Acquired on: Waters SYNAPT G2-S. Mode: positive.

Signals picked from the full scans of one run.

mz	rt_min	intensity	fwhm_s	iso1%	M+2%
599.6087	5.61	2.0e3	38	81	-
682.7671	5.61	1.9e3	43	-	-
662.3412	5.61	1.8e3	33	-	-
559.2861	5.61	1.8e3	21	-	-
583.3021	5.61	1.6e3	30	-	-
588.2845	5.61	1.6e3	89	-	-
379.1934	5.61	1.4e3	26	-	-
546.2576	5.61	1.3e3	30	-	-
615.3009	5.61	1.0e3	42	-	-
511.2648	5.67	9.9e3	17	28	-
540.2771	5.67	5.5e3	26	95	-
553.2540	5.67	5.4e3	43	-	-
530.2700	5.67	5.2e3	26	-	-
425.2256	5.67	3.4e3	17	-	-
468.2787	5.67	3.0e3	30	-	-
490.2573	5.67	3.0e3	38	-	-
512.0206	5.67	2.4e3	33	-	-
573.2677	5.67	2.3e3	42	-	-
600.2894	5.67	2.1e3	51	-	-
549.2698	5.67	1.9e3	42	-	-
545.2662	5.67	1.2e3	30	-	-
676.3228	5.67	1.0e3	33	-	-
525.2719	5.75	2.3e3	80	-	-
550.2846	5.75	2.0e3	51	-	-
490.2353	5.75	1.5e3	42	-	-
470.2407	5.75	1.4e3	38	-	-
671.7780	5.75	1.3e3	42	-	-
493.7642	5.81	1.0e4	12	-	-
494.0149	5.81	7.5e3	17	-	-
555.2861	5.81	3.7e3	47	-	-
658.3577	5.81	2.5e3	30	-	-
503.2570	5.81	2.0e3	35	-	-
522.2609	5.81	1.7e3	42	-	-
499.2416	5.81	1.6e3	51	-	-
438.2312	5.81	1.1e3	43	-	-
468.2515	5.81	9.5e2	43	-	-
561.2830	5.90	8.3e3	21	-	-
830.1219	5.90	7.3e3	21	33	-
839.0723	5.90	6.0e3	56	-	-
583.2645	5.90	5.0e3	21	34	-
572.2730	5.90	4.9e3	21	48	-
824.1084	5.90	4.9e3	21	-	-
420.0396	5.90	3.7e3	21	-	-
603.2468	5.90	2.8e3	42	-	-
659.8393	5.90	2.7e3	30	-	-
560.2572	5.90	2.6e3	35	-	-
412.5576	5.90	2.2e3	51	-	-
553.2947	5.90	2.1e3	21	-	-
550.2692	5.90	2.0e3	51	-	-
613.3120	5.90	1.9e3	54	-	-
557.2814	5.90	1.8e3	35	-	-
771.3205	5.90	1.7e3	25	-	-
413.2639	5.90	1.4e3	216	-	-
139.9880	5.90	1.4e3	199	-	-
728.3425	5.90	1.1e3	33	-	-
307.0792	5.96	1.0e4	51	-	-
665.3399	5.96	3.2e3	51	-	-
603.4498	5.96	3.2e3	47	-	-
477.0466	5.96	3.1e3	30	-	-
603.8470	5.96	2.2e3	43	-	-
680.3322	5.96	1.5e3	89	-	-
471.2214	6.02	5.9e3	12	-	-
594.2530	6.02	4.8e3	16	58	-
562.2969	6.02	2.7e3	59	-	-
552.2845	6.02	2.0e3	26	-	-
167.9170	6.02	1.8e3	237	-	-
520.2574	6.02	1.2e3	26	-	-
457.1860	6.10	6.5e3	17	-	-
586.2915	6.10	2.9e3	30	-	-
640.3322	6.10	2.0e3	17	-	-
359.1300	6.10	1.8e3	16	-	-
637.2975	6.10	1.7e3	51	-	-
578.2806	6.10	1.5e3	54	-	-
528.2602	6.10	1.3e3	38	-	-
585.3077	6.10	1.2e3	25	-	-
494.0152	6.16	1.0e4	17	-	-
684.6721	6.16	8.7e3	14	103	-
494.2635	6.16	7.9e3	22	-	-
658.0160	6.16	4.3e3	38	82	-
601.3011	6.16	2.9e3	33	-	-
686.0098	6.16	2.1e3	33	-	-
692.3268	6.16	2.0e3	30	-	-
551.2707	6.16	2.0e3	33	-	-
534.2657	6.16	1.7e3	30	-	-
137.9876	6.16	1.7e3	246	-	-
669.3178	6.16	1.6e3	38	-	-
542.2608	6.16	1.1e3	17	-	-
449.2419	6.16	1.1e3	30	-	-
263.1384	6.25	5.8e3	51	-	-
461.0810	6.25	4.6e3	59	-	-
533.2810	6.25	2.3e3	25	-	-
639.2932	6.25	2.1e3	64	-	-
592.2811	6.25	2.0e3	47	-	-
649.2880	6.25	1.9e3	30	-	-
208.9434	6.25	1.5e3	216	-	-
688.3357	6.25	1.4e3	59	-	-
587.2816	6.25	1.3e3	64	-	-
727.3372	6.25	1.2e3	33	-	-
401.2300	6.31	9.1e3	42	-	-
790.3645	6.31	5.0e3	30	-	-
